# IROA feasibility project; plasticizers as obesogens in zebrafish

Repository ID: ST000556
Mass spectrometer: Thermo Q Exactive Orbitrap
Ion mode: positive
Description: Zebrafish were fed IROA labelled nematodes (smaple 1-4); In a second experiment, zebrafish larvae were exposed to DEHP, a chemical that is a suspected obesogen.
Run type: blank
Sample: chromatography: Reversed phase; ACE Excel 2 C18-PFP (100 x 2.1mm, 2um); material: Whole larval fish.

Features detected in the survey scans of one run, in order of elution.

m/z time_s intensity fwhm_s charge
177.007 47 6.4e4 2 -
148.096 47 5.6e4 3 -
133.968 47 3.8e4 5 -
120.966 47 5.8e4 7 -
104.528 47 4.4e4 2 -
101.034 47 4.2e4 31 -
104.070 47 7.8e4 6 -
127.967 47 3.8e4 105 -
90.092 48 4.5e4 2 -
189.959 48 3.9e4 7 -
129.155 48 3.7e4 2 -
115.050 48 3.6e4 133 -
183.972 48 5.4e4 3 -
206.988 48 4.3e4 3 -
85.051 48 4.0e4 8 -
113.032 48 2.0e5 2 -
134.117 48 9.3e4 2 -
155.977 48 6.9e4 2 -
128.950 48 6.0e4 4 -
103.526 49 3.7e4 3 -
88.076 49 1.3e5 42 1
173.042 50 3.8e4 4 -
115.086 50 1.7e5 2 1
162.008 50 1.3e5 64 -
146.117 50 5.2e4 2 -
111.055 50 4.0e4 4 -
104.107 50 2.7e5 3 1
102.535 50 4.0e4 4 -
223.987 51 5.4e4 330 -
129.027 51 4.3e4 2 -
129.102 51 1.8e5 2 1
148.096 51 5.9e4 2 -
360.150 51 8.2e4 2 1
145.049 51 4.2e4 3 -
365.106 52 2.4e5 2 1
200.044 52 1.3e5 3 2
127.039 52 9.5e4 3 -
211.551 52 7.1e4 2 2
85.028 52 5.9e4 3 -
90.976 52 1.5e5 8 -
112.062 53 1.3e5 2 -
166.107 53 6.6e4 2 -
126.972 53 3.8e4 64 -
100.039 53 8.4e4 307 -
136.092 54 2.1e5 2 1
132.077 54 1.5e5 2 1
93.074 54 3.7e4 2 -
157.077 54 2.6e5 2 1
106.086 54 1.6e5 2 1
160.133 54 1.2e5 2 1
173.051 54 8.3e4 3 -
142.123 54 3.8e4 2 -
139.067 54 6.9e4 4 -
76.076 55 3.8e4 2 -
82.537 55 1.5e5 11 -
117.085 55 3.3e5 2 -
90.092 55 2.2e5 2 1
80.948 55 6.1e4 6 -
152.947 55 4.2e4 61 -
187.058 56 3.8e4 2 -
136.048 56 9.6e4 2 -
113.060 56 3.9e4 5 -
133.072 56 5.7e4 2 -
171.028 56 3.8e4 2 -
127.072 57 1.6e5 2 -
162.112 57 4.5e4 2 -
140.043 58 4.7e4 2 -
108.536 58 5.4e4 51 -
82.537 59 1.5e5 2 -
203.052 59 1.9e5 2 1
169.046 59 4.0e4 3 -
81.014 60 4.6e4 19 -
82.537 60 1.4e5 3 -
90.976 60 1.4e5 7 -
144.102 61 9.4e4 2 1
159.037 61 5.0e4 2 -
126.027 61 8.9e4 4 -
102.518 62 5.2e4 16 -
104.045 62 4.6e4 27 -
185.065 64 1.3e5 2 -
82.537 65 1.4e5 3 -
193.989 65 6.6e4 168 -
80.050 65 8.7e4 2 1
173.164 66 1.8e5 3 1
85.076 66 1.4e5 2 -
171.185 66 3.6e4 5 -
82.537 66 1.2e5 1 -
90.976 66 1.3e5 1 -
72.081 66 4.7e4 2 -
123.103 66 4.4e4 2 -
74.096 69 2.9e5 3 1
90.976 69 1.3e5 3 -
101.003 69 1.8e5 2 -
176.128 70 5.8e4 2 -
123.103 70 5.7e4 2 -
121.096 70 1.1e5 2 -
115.530 71 5.5e4 3 -
110.975 71 5.2e4 3 -
135.003 71 9.3e4 3 -
165.007 71 5.5e4 3 -
112.526 71 5.5e4 3 -
190.963 71 5.0e4 3 -
174.991 72 3.3e5 3 1
193.001 72 2.6e5 3 1
188.022 72 1.7e5 3 -
170.012 72 1.3e5 3 -
119.018 72 9.3e4 2 -
152.002 72 8.0e4 3 -
128.986 72 7.2e4 3 -
128.023 72 6.3e4 2 -
146.997 72 6.3e4 3 -
216.018 72 5.5e4 3 -
130.526 72 3.8e4 2 -
106.023 72 1.1e5 3 -
94.515 72 6.6e4 3 -
81.014 73 5.2e4 52 -
134.117 73 4.2e4 2 -
90.976 73 1.2e5 3 -
115.039 73 4.0e4 3 -
90.504 74 3.6e4 56 -
120.024 74 1.8e5 335 -
98.512 75 1.7e5 13 -
90.976 75 1.4e5 3 -
82.537 75 2.0e5 12 -
119.001 76 6.2e4 59 -
131.081 76 5.5e4 12 -
211.002 76 5.4e4 59 -
83.536 76 3.7e4 16 -
145.035 77 1.2e5 63 -
79.520 77 8.9e4 52 -
162.998 78 3.2e5 88 -
164.994 78 4.9e4 62 -
180.990 78 9.6e4 326 -
227.086 78 9.0e4 3 -
143.039 78 5.9e4 47 -
102.535 78 5.2e4 34 -
76.039 78 6.7e4 53 -
162.076 79 5.0e4 3 -
82.537 80 1.8e5 6 -
107.033 80 3.6e4 35 -
80.948 82 3.9e4 9 -
183.988 82 9.1e4 323 -
90.976 84 1.5e5 12 -
82.537 86 1.2e5 3 -
107.070 86 7.0e4 3 -
124.097 87 6.4e4 3 -
122.019 87 2.4e5 334 -
88.076 87 9.4e4 4 -
90.976 88 1.4e5 1 -
82.537 89 1.3e5 6 -
97.534 91 3.8e4 77 -
88.076 91 9.2e4 5 -
90.976 91 1.4e5 2 -
80.948 91 3.7e4 5 -
90.976 93 1.4e5 2 -
156.042 94 2.2e5 49 -
82.537 94 1.1e5 3 -
146.092 96 4.0e4 3 -
90.976 97 1.7e5 13 -
113.057 97 5.2e4 2 -
80.948 97 4.1e4 13 -
115.047 97 1.3e5 3 -
103.539 97 7.7e4 3 -
175.027 97 5.2e4 3 -
106.041 97 6.6e4 3 -
115.039 98 3.5e5 3 1
197.012 98 6.4e4 3 -
113.986 98 4.8e4 3 -
129.055 98 1.5e5 3 -
114.531 98 7.7e4 3 -
169.047 98 6.2e4 3 -
135.041 98 3.9e4 4 -
148.019 99 8.3e4 323 -
102.535 100 3.9e4 20 -
103.050 100 1.5e5 4 1
90.020 100 7.1e4 61 -
125.032 101 2.1e5 3 -
109.526 101 4.3e4 3 -
82.537 102 1.1e5 6 -
89.071 102 7.9e4 4 -
82.537 104 9.8e4 3 -
155.031 105 6.8e4 4 -
143.539 105 4.2e4 3 -
84.044 105 4.0e4 6 -
152.031 105 9.3e4 3 -
134.534 105 8.8e4 3 -
115.520 105 5.2e4 3 -
124.526 105 4.7e4 4 -
109.029 105 3.9e4 4 -
89.060 107 3.8e4 4 -
169.047 108 8.6e4 3 -
147.065 108 5.6e4 3 -
129.055 109 5.0e4 4 -
146.020 109 7.7e4 4 -
149.024 110 1.1e5 5 -
278.027 110 9.0e4 4 -
140.534 110 8.4e4 4 -
451.022 110 6.0e4 3 -
269.018 110 5.0e4 3 -
297.032 110 5.0e4 4 -
259.086 110 4.3e4 3 -
297.003 110 4.0e4 4 -
210.060 110 3.7e4 3 -
419.083 110 2.6e5 2 -
435.047 110 1.9e5 3 -
226.013 110 1.3e5 3 1
72.007 110 1.1e5 3 -
217.526 110 9.0e4 3 1
151.042 110 8.6e4 3 -
136.039 110 6.7e4 4 -
210.039 110 6.4e4 2 -
633.093 110 5.5e4 3 -
156.509 110 4.4e4 3 -
154.050 110 4.3e4 3 -
90.018 110 4.2e4 3 -
160.533 110 3.9e4 4 2
317.051 110 3.4e5 2 1
116.024 110 3.1e5 3 1
237.010 110 1.9e5 3 -
126.514 110 1.1e5 4 -
137.015 110 1.0e5 3 -
150.519 110 8.4e4 4 -
157.026 110 6.9e4 3 -
158.030 110 6.0e4 3 -
215.016 110 5.7e4 3 -
198.051 110 4.6e4 3 -
183.048 110 3.9e4 3 -
421.058 110 3.6e4 3 -
149.539 110 3.6e4 2 -
169.036 110 3.0e5 3 -
244.112 110 2.0e5 2 -
194.524 110 1.1e5 3 -
128.009 110 8.7e4 4 -
247.998 110 8.0e4 4 -
232.076 110 7.4e4 3 -
171.007 110 4.4e4 4 -
336.024 110 4.3e4 3 -
450.012 110 3.7e4 3 -
293.999 111 3.2e5 4 1
133.032 111 1.8e5 3 -
215.078 111 1.6e5 3 -
255.011 111 1.4e5 4 -
176.998 111 8.0e4 5 -
237.000 111 7.3e4 3 -
180.040 111 7.0e4 3 -
297.971 111 6.5e4 4 -
116.013 111 6.3e4 3 -
149.525 111 5.9e4 4 -
174.027 111 4.1e4 4 -
147.504 111 3.9e4 4 -
243.018 111 1.2e5 5 -
190.499 111 3.8e4 5 -
128.107 112 6.9e4 4 -
121.072 112 1.4e5 266 -
90.977 113 1.5e5 8 -
262.139 115 3.6e4 4 -
244.129 115 1.1e5 3 -
236.110 115 5.4e4 3 1
90.976 116 1.4e5 3 -
80.948 118 3.8e4 20 -
90.976 119 1.4e5 2 -
93.037 121 6.3e4 4 -
75.026 122 6.7e4 4 -
104.519 122 4.1e4 3 -
90.976 123 1.6e5 6 -
117.055 124 1.1e5 3 -
87.044 124 4.4e4 5 -
90.976 129 1.5e5 11 -
126.027 130 5.4e4 37 -
232.128 133 1.9e5 4 -
131.032 133 1.6e5 3 -
145.029 134 1.5e5 3 -
110.519 134 1.5e5 3 -
122.027 134 1.4e5 3 -
202.020 134 3.6e4 4 -
119.524 134 3.2e5 3 -
101.023 134 1.0e5 4 -
224.110 134 9.7e4 4 -
123.048 134 7.2e4 3 -
179.004 134 6.2e4 3 -
117.518 134 4.4e4 4 -
104.034 134 4.4e4 10 -
84.081 135 6.1e4 7 -
124.037 137 3.7e4 5 -
111.044 138 7.6e4 4 -
90.976 138 1.6e5 8 -
80.948 139 3.7e4 9 -
88.076 143 9.7e4 46 -
90.976 146 1.5e5 4 -
79.520 148 9.7e4 52 -
90.548 149 3.9e4 40 -
102.535 149 3.6e4 8 -
90.977 150 1.6e5 6 -
95.153 150 1.0e5 4 -
164.147 150 9.0e4 3 1
140.152 150 1.4e5 4 -
89.035 150 1.4e5 110 -
144.168 150 1.0e5 4 -
110.009 151 1.7e5 297 -
143.959 151 8.6e4 312 -
129.979 151 6.6e4 414 -
119.045 151 4.5e4 5 -
90.503 151 3.7e4 8 -
145.954 151 4.5e4 242 -
90.110 151 5.8e4 4 -
160.104 152 2.3e5 4 -
130.008 152 1.5e5 329 -
79.520 152 8.5e4 1 -
169.976 152 6.9e4 308 -
139.119 152 1.4e5 4 -
125.071 152 4.5e4 5 -
136.115 152 4.5e4 4 -
97.968 152 3.6e4 313 -
148.039 152 5.8e4 303 -
222.074 152 4.1e4 4 -
81.014 152 5.9e4 60 -
139.964 153 1.4e5 314 -
90.548 153 3.7e4 8 -
154.967 153 4.1e4 337 -
92.522 153 1.6e5 199 -
144.992 153 9.1e4 347 -
126.990 154 9.6e4 319 -
79.520 155 8.5e4 9 -
154.941 160 4.9e4 238 -
79.520 163 8.5e4 14 -
90.976 163 1.6e5 16 -
97.534 164 4.4e4 18 -
216.922 164 3.7e4 239 -
142.123 165 1.5e5 6 1
90.976 171 1.4e5 1 -
244.129 171 3.8e4 5 -
121.040 173 2.3e5 4 1
127.989 173 5.2e4 260 -
161.032 173 4.9e4 4 -
102.535 174 3.7e4 27 -
127.073 175 1.5e5 4 1
90.976 176 1.6e5 6 -
88.076 177 9.4e4 29 -
81.014 179 3.8e4 1 -
90.976 180 1.5e5 6 -
158.154 183 5.1e4 7 -
98.984 183 2.9e5 414 -
240.105 183 3.9e4 4 -
248.124 184 5.5e4 4 -
90.976 186 1.5e5 5 -
113.060 188 2.6e5 7 1
131.070 188 8.7e4 7 -
88.076 190 9.8e4 41 -
90.976 192 1.6e5 6 -
79.520 193 8.5e4 21 -
90.976 200 1.6e5 6 -
89.035 202 1.4e5 211 -
129.020 203 5.8e4 275 -
210.083 204 1.8e5 4 1
187.098 204 1.7e5 5 -
129.064 204 1.0e5 5 -
272.053 204 6.1e4 5 -
125.069 204 5.7e4 5 -
153.064 204 4.6e4 5 -
136.076 204 4.4e4 5 -
165.054 204 7.2e4 5 1
123.044 205 4.8e4 211 -
90.976 206 1.6e5 2 -
113.023 206 4.9e4 7 -
79.520 207 8.5e4 17 -
90.976 208 1.5e5 3 -
90.976 211 1.6e5 3 -
172.977 213 5.6e4 301 -
90.976 214 1.5e5 3 -
81.014 214 5.4e4 96 -
101.060 216 1.2e5 5 1
131.534 216 5.6e4 5 -
164.092 216 4.4e4 5 -
169.047 216 1.7e5 5 1
147.065 216 1.0e5 5 1
122.528 216 6.3e4 5 -
90.976 217 1.5e5 2 -
90.976 218 1.6e5 5 -
140.982 219 7.3e4 301 -
90.976 223 1.6e5 1 -
114.971 223 4.5e4 302 -
90.020 224 8.3e4 252 -
90.976 225 1.5e5 4 -
224.110 227 5.9e4 5 1
232.128 227 1.2e5 5 -
90.976 229 1.7e5 7 -
244.129 232 7.3e4 5 -
114.055 234 4.5e4 211 -
248.124 235 6.1e4 6 -
103.075 236 4.6e4 5 -
125.057 236 1.5e5 5 1
167.977 237 9.8e4 316 -
139.087 240 6.9e4 6 -
90.976 242 1.5e5 7 -
90.976 246 1.6e5 2 -
92.522 247 1.2e5 2 -
90.976 248 1.6e5 3 -
79.520 248 8.9e4 80 -
130.017 249 6.9e4 297 -
139.037 249 5.9e4 5 -
